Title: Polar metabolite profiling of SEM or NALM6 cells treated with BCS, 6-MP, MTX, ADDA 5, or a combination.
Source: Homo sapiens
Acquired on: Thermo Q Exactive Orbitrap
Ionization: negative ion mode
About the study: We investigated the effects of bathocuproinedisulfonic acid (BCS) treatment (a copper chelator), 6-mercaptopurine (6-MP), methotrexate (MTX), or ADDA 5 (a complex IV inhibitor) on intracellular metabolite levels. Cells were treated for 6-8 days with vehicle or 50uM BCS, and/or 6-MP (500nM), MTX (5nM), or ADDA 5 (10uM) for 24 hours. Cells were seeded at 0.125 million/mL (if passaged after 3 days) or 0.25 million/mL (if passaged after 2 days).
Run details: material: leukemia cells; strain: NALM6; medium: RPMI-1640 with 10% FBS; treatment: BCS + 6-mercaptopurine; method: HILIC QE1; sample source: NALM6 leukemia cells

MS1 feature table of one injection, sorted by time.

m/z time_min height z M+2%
363.018 11.76 1.0e6 - -
319.031 11.76 9.9e5 1 1
481.978 11.76 6.8e5 - -
229.977 11.76 6.6e5 - -
255.233 11.76 6.4e5 - -
366.971 11.76 6.1e5 - -
290.968 11.76 5.4e5 - -
110.991 11.79 3.6e6 - -
122.991 11.79 1.7e6 - -
168.984 11.79 1.0e6 - -
304.079 11.82 2.3e6 - -
286.069 11.82 7.8e5 1 1
103.004 11.87 5.8e5 - -
88.988 11.90 6.6e6 - -
147.030 11.90 4.0e6 1 -
129.020 11.90 3.7e6 - -
216.015 11.90 2.5e6 - -
101.025 11.90 2.4e6 - -
304.079 11.90 1.8e6 1 2
191.020 11.90 1.7e6 - -
80.965 11.90 1.6e6 - -
88.004 11.90 1.4e6 - -
89.025 11.90 1.3e6 - -
117.019 11.90 1.2e6 - -
75.009 11.90 1.1e6 - -
129.031 11.90 8.9e5 - -
166.015 11.90 8.1e5 - -
163.025 11.90 7.6e5 - -
76.970 11.90 7.4e5 - -
229.977 11.90 6.4e5 1 -
133.014 11.90 6.2e5 - -
173.009 11.90 5.6e5 - -
83.025 11.90 4.9e5 - -
197.995 11.90 4.7e5 - -
85.030 11.90 4.6e5 - -
306.986 11.93 1.5e6 1 -
257.982 11.93 5.7e5 - -
125.025 11.93 4.5e5 - -
315.995 11.95 5.5e5 - -
335.017 12.01 4.8e5 - -
315.995 12.06 1.0e6 1 -
216.015 12.09 1.3e6 - -
101.025 12.09 9.0e5 - -
111.009 12.09 8.3e5 - -
75.009 12.09 5.1e5 - -
166.015 12.09 5.0e5 - -
88.004 12.09 4.9e5 - -
117.019 12.09 4.6e5 - -
366.971 12.14 4.7e5 1 12
154.015 12.15 7.0e6 1 -
306.986 12.15 2.2e6 1 17
388.946 12.15 1.8e6 1 4
290.968 12.15 8.8e5 1 1
335.017 12.15 8.7e5 1 -
211.002 12.15 5.8e5 - -
172.025 12.15 5.6e5 - -
338.989 12.15 5.1e5 1 6
257.982 12.17 9.6e5 1 21
361.042 12.17 8.7e5 - -
315.995 12.17 6.0e5 - -
394.966 12.23 6.7e6 - -
306.986 12.23 1.5e6 - -
388.946 12.23 1.3e6 - -
290.968 12.23 8.7e5 1 -
257.982 12.23 6.2e5 - -
366.971 12.23 5.2e5 - -
396.961 12.23 5.0e5 - -
315.995 12.26 6.6e5 1 -
216.015 12.26 5.9e5 - -
361.042 12.31 3.2e6 1 -
306.986 12.31 1.8e6 1 13
312.037 12.31 9.3e5 - -
335.017 12.31 7.4e5 - -
521.984 12.31 6.2e5 - -
257.982 12.31 6.1e5 - -
315.995 12.34 1.0e6 1 -
105.019 12.39 1.7e6 - -
306.986 12.39 1.5e6 1 -
199.008 12.39 1.4e6 - -
312.037 12.39 1.3e6 1 2
101.025 12.39 1.0e6 - -
111.009 12.39 1.0e6 - -
335.017 12.39 8.1e5 - -
337.042 12.39 7.4e5 - -
110.025 12.39 7.2e5 - -
521.984 12.39 6.2e5 1 -
141.019 12.39 5.7e5 - -
166.015 12.39 5.2e5 - -
219.015 12.39 4.6e5 - -
366.971 12.39 4.5e5 1 10
361.042 12.48 2.0e6 1 -
394.966 12.49 7.2e6 1 8
306.986 12.49 1.4e6 1 11
335.017 12.49 7.3e5 - -
257.982 12.49 5.5e5 - -
290.968 12.49 4.7e5 1 4
154.015 12.50 7.1e6 - -
189.004 12.50 6.7e6 - -
94.981 12.50 3.1e6 - -
175.025 12.50 2.8e6 - -
213.982 12.50 2.5e6 - -
88.988 12.50 1.5e6 - -
147.030 12.50 1.5e6 - -
347.026 12.50 1.4e6 1 -
105.019 12.50 1.3e6 - -
106.996 12.50 1.2e6 - -
127.004 12.50 1.0e6 - -
437.031 12.50 5.6e5 1 -
172.958 12.50 5.5e5 - -
347.026 12.69 1.5e6 1 4
153.997 12.72 7.3e6 1 -
128.036 12.72 3.6e6 - -
94.981 12.72 3.5e6 - -
213.982 12.72 3.1e6 1 -
135.030 12.72 2.9e6 - -
127.004 12.72 1.8e6 - -
129.020 12.72 1.6e6 - -
88.988 12.72 1.6e6 - -
189.004 12.72 1.5e6 - -
105.019 12.72 1.4e6 - -
306.986 12.72 1.4e6 1 10
182.010 12.72 1.3e6 - -
138.020 12.72 1.2e6 - -
169.992 12.72 1.1e6 - -
106.996 12.72 9.7e5 - -
361.042 12.72 9.1e5 1 -
335.017 12.72 8.6e5 1 10
143.976 12.72 7.9e5 - -
136.041 12.72 6.9e5 - -
123.999 12.72 5.9e5 - -
332.063 12.72 5.6e5 1 -
115.004 12.72 5.2e5 - -
88.004 12.72 4.9e5 - -
80.965 12.72 4.8e5 - -
394.966 12.74 7.1e6 1 9
257.982 12.75 4.8e5 1 26
153.997 12.86 6.7e6 1 4
175.025 12.86 3.1e6 - -
213.982 12.86 2.8e6 - -
127.004 12.86 2.5e6 - -
306.986 12.86 1.5e6 1 11
335.017 12.86 9.9e5 1 -
106.996 12.86 9.7e5 - -
361.042 12.86 7.3e5 1 -
337.042 12.86 5.9e5 1 1
123.999 12.86 5.8e5 - -
257.982 12.86 5.5e5 1 10
229.977 12.86 5.0e5 1 5
394.966 12.91 6.9e6 1 7
145.014 12.91 1.4e6 - -
306.986 12.91 1.4e6 1 -
169.992 12.91 1.1e6 - -
335.017 12.91 7.6e5 - -
257.982 12.91 5.3e5 - -
115.004 12.91 4.8e5 - -
128.035 13.02 3.0e6 - -
147.030 13.02 1.8e6 - -
127.004 13.02 1.3e6 - -
145.014 13.02 1.3e6 - -
136.041 13.02 5.7e5 - -
122.025 13.02 4.7e5 - -
229.977 13.02 4.6e5 1 7
335.017 13.05 9.5e5 - -
88.988 13.11 2.4e6 - -
111.009 13.11 9.5e5 - -
191.020 13.11 6.7e5 - -
166.015 13.11 6.5e5 - -
87.009 13.11 4.7e5 - -
116.983 13.11 4.6e5 - -
135.030 13.13 2.7e6 1 -
129.020 13.13 1.8e6 1 -
105.019 13.13 1.4e6 - -
138.020 13.13 1.1e6 - -
289.002 13.13 5.6e5 1 16
257.982 13.15 7.0e5 - -
153.997 13.19 6.6e6 1 -
175.025 13.19 3.7e6 - -
128.036 13.19 3.4e6 1 -
302.052 13.19 3.0e6 1 2
213.982 13.19 2.8e6 1 -
306.986 13.19 2.2e6 - -
182.010 13.19 1.3e6 1 -
335.017 13.19 1.2e6 1 9
169.992 13.19 1.2e6 - -
106.996 13.19 9.2e5 - -
172.958 13.19 8.2e5 - -
240.052 13.19 7.0e5 1 -
110.025 13.19 7.0e5 - -
123.999 13.19 5.6e5 - -
289.021 13.21 5.5e6 1 2
320.063 13.21 5.0e6 1 2
115.004 13.22 6.6e5 - -
229.977 13.22 5.8e5 - -
394.966 13.38 5.7e6 1 8
154.015 13.38 4.5e6 1 -
306.986 13.38 1.2e6 1 9
335.017 13.38 8.5e5 1 9
138.020 13.38 6.9e5 - -
106.996 13.38 5.8e5 - -
147.030 13.46 1.2e6 - -
111.009 13.46 5.4e5 - -
394.966 13.49 6.6e6 1 8
306.986 13.49 1.4e6 - -
289.021 13.49 4.7e5 1 -
154.015 13.52 6.1e6 - -
138.020 13.52 1.7e6 1 -
335.017 13.57 9.7e5 - -
229.977 13.57 6.4e5 - -
111.009 13.57 6.3e5 - -
347.026 13.57 6.0e5 - -
128.035 13.63 3.6e6 - -
213.982 13.63 2.5e6 - -
306.986 13.63 1.8e6 1 8
335.017 13.63 1.0e6 1 -
347.026 13.63 8.1e5 1 4
319.013 13.63 5.9e5 - -
366.971 13.63 5.5e5 1 -
135.030 13.65 2.4e6 1 -
147.030 13.65 1.5e6 1 -
88.988 13.65 1.4e6 - -
129.020 13.65 1.3e6 1 -
105.019 13.65 1.3e6 - -
145.014 13.65 1.2e6 - -
115.004 13.65 7.2e5 - -
101.025 13.65 6.8e5 - -
99.009 13.65 6.7e5 - -
88.004 13.65 6.7e5 - -
75.009 13.65 6.1e5 - -
129.031 13.65 5.3e5 - -
110.025 13.65 5.2e5 - -
166.015 13.68 5.8e5 - -
153.997 13.71 6.6e6 1 4
175.025 13.71 2.8e6 - -
214.000 13.71 9.6e5 - -
335.017 13.71 9.1e5 - -
127.004 13.71 8.9e5 - -
172.958 13.71 7.8e5 - -
335.008 13.71 6.7e5 - -
136.041 13.71 6.3e5 - -
123.999 13.71 6.1e5 - -
122.025 13.71 5.4e5 - -
170.010 13.71 5.2e5 - -
229.977 13.71 4.6e5 1 5
306.986 13.73 1.4e6 1 1
169.992 13.74 1.7e6 1 -
306.986 13.87 1.5e6 - -
131.083 13.87 8.9e5 - -
198.004 13.90 6.2e6 1 -
154.015 13.90 4.2e6 1 -
128.035 13.90 2.9e6 - -
173.105 13.90 2.6e6 1 -
175.025 13.90 2.2e6 - -
214.000 13.90 1.4e6 - -
138.020 13.90 1.3e6 - -
170.010 13.90 8.3e5 - -
185.987 13.90 5.7e5 - -
183.113 13.90 5.1e5 - -
198.005 14.01 5.9e6 1 -
214.000 14.01 1.7e6 1 -
229.977 14.01 7.1e5 - -
185.987 14.01 6.1e5 - -
105.019 14.04 1.4e6 1 -
88.988 14.04 1.3e6 - -
80.965 14.04 8.0e5 - -
101.025 14.04 6.6e5 - -
111.009 14.04 6.6e5 - -
88.004 14.04 6.1e5 - -
191.020 14.04 4.7e5 - -
89.025 14.07 6.2e5 - -
75.009 14.07 6.1e5 - -
87.009 14.07 4.8e5 - -
73.017 14.09 1.1e6 - -
103.004 14.09 6.5e5 - -
76.988 14.09 6.0e5 - -
174.017 14.09 5.1e5 - -
94.981 14.28 6.1e6 - -
76.988 14.31 5.0e5 - -
109.041 14.31 4.5e5 - -
105.019 14.39 2.4e6 - -
88.988 14.39 2.3e6 - -
80.965 14.39 1.5e6 - -
117.020 14.39 8.9e5 - -
191.020 14.39 6.8e5 - -
96.970 14.39 5.6e5 - -
74.025 14.39 5.3e5 - -
76.970 14.39 5.2e5 - -
73.017 14.42 1.1e6 - -
103.004 14.45 7.0e5 - -
147.030 14.53 3.0e6 - -
129.020 14.53 2.7e6 - -
105.019 14.53 2.7e6 - -
88.988 14.53 2.4e6 - -
80.965 14.53 1.4e6 - -
88.004 14.53 1.0e6 - -
99.009 14.53 1.0e6 - -
129.031 14.53 9.6e5 - -
111.009 14.53 9.2e5 - -
75.009 14.53 8.8e5 - -
87.009 14.53 7.6e5 - -
191.020 14.53 6.7e5 - -
126.020 14.53 6.6e5 - -
96.970 14.53 5.7e5 - -
161.009 14.53 5.0e5 - -
128.036 14.56 7.4e6 - -
94.981 14.56 7.3e6 - -
306.986 14.56 2.7e6 1 2
145.014 14.56 2.2e6 1 -
251.016 14.56 7.9e5 - -
257.982 14.56 6.7e5 - -
138.020 14.59 2.5e6 - -
169.992 14.59 2.2e6 - -
185.987 14.59 1.4e6 - -
194.906 14.59 1.1e6 - -
155.000 14.59 4.6e5 - -
396.961 14.61 9.6e5 - -
335.017 14.61 2.5e6 1 -
229.977 14.61 2.3e6 1 -
395.969 14.61 2.0e6 - -
381.971 14.61 1.0e6 1 -
410.961 14.61 6.6e5 - -
103.004 14.64 9.5e5 - -
229.977 14.67 1.2e6 - -
306.986 14.72 2.7e6 1 9
335.017 14.72 2.3e6 1 10
229.977 14.72 1.8e6 1 5
381.971 14.72 1.6e6 1 10
390.033 14.72 7.6e5 - -
105.019 14.91 2.5e6 - -
80.965 14.91 1.4e6 - -
89.025 14.91 1.1e6 - -
96.970 14.91 6.8e5 - -
76.970 14.91 6.1e5 - -
154.015 15.00 5.8e6 1 -
170.010 15.00 3.8e6 - -
426.955 15.00 3.2e6 1 7
306.986 15.00 2.8e6 1 9
335.017 15.00 2.6e6 1 10
381.971 15.00 1.6e6 1 11
106.996 15.00 1.6e6 1 5
322.981 15.00 1.1e6 1 9
154.948 15.00 8.5e5 - -
291.009 15.00 7.5e5 1 6
293.177 15.00 7.4e5 1 -
251.016 15.00 7.1e5 - -
168.984 15.00 5.9e5 - -
335.008 15.00 5.0e5 - -
232.925 15.00 4.9e5 - -
244.008 15.00 4.7e5 1 -
115.004 15.05 1.6e6 - -
366.971 15.15 1.7e6 - -
103.004 15.16 9.7e5 - -
76.970 15.21 5.9e5 - -
129.020 15.32 2.4e6 - -
88.988 15.32 2.2e6 - -
251.016 15.32 6.2e5 - -
322.981 15.34 5.1e5 - -
109.041 15.35 7.5e5 - -
103.004 15.38 6.4e5 - -
335.017 15.41 1.9e6 - -
251.016 15.41 7.2e5 1 -
257.982 15.41 5.9e5 - -
116.929 15.43 1.3e6 - -
137.036 15.43 7.3e5 - -
94.981 15.46 6.9e6 - -
80.965 15.46 1.0e6 - -
88.004 15.46 9.4e5 - -
94.993 15.57 4.8e5 - -
194.906 15.71 9.7e5 - -
363.978 15.79 3.3e6 1 6
389.476 15.79 8.4e5 2 -
103.004 15.82 5.0e5 - -
779.960 15.82 4.7e5 1 -
105.019 15.87 2.5e6 - -
80.965 16.01 9.0e5 - -
88.004 16.14 9.1e5 - -
105.019 16.45 2.1e6 - -
425.972 16.45 7.1e5 1 9
401.960 16.47 6.2e5 - -
138.020 16.58 1.5e6 - -
94.981 16.61 7.4e6 - -
116.929 16.66 1.4e6 - -
88.004 17.05 7.5e5 - -
105.019 17.21 2.0e6 - -
88.004 17.24 7.7e5 - -
80.965 17.38 9.0e5 - -
